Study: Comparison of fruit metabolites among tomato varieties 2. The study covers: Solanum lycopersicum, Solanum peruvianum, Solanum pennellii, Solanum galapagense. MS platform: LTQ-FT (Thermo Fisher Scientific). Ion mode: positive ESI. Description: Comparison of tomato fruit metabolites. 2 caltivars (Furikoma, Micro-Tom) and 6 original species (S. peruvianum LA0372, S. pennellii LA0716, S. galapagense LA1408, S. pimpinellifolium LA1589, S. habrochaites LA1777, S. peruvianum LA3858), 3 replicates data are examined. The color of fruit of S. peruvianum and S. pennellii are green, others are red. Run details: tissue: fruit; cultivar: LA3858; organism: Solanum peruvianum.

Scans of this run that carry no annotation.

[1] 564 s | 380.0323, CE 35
311.964:999

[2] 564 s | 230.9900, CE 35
99.013:234 123.135:138 133.126:155 140.998:220 159.113:177 171.197:242 175.159:181 187.208:226 212.966:999 215.093:219

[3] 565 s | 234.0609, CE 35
119.144:38 128.149:75 172.054:43 177.210:68 188.024:38 190.172:155 206.210:69 216.104:999 217.202:147 218.199:36

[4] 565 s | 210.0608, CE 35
174.975:55 192.939:999

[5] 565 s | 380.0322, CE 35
311.951:999

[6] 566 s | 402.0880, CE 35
181.162:456 211.030:356 224.221:333 263.053:860 270.285:999 314.056:475 356.037:623 365.446:214 384.346:318

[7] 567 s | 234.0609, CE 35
135.171:112 172.122:83 177.100:44 178.036:52 189.923:183 192.194:73 198.158:119 199.019:44 216.128:999 217.092:199

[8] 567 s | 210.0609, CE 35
175.081:55 192.920:999

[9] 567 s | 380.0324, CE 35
311.937:999

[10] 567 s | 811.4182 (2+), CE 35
666.247:135 680.240:454 680.986:147 722.970:183 736.742:999 737.470:331 788.514:242 793.671:94 1164.641:111 1165.608:179

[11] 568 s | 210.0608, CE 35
175.114:50 192.916:999

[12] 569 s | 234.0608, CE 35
116.030:66 128.149:33 148.118:55 155.829:47 198.222:106 206.196:82 215.118:44 216.150:999 216.974:103 225.773:54
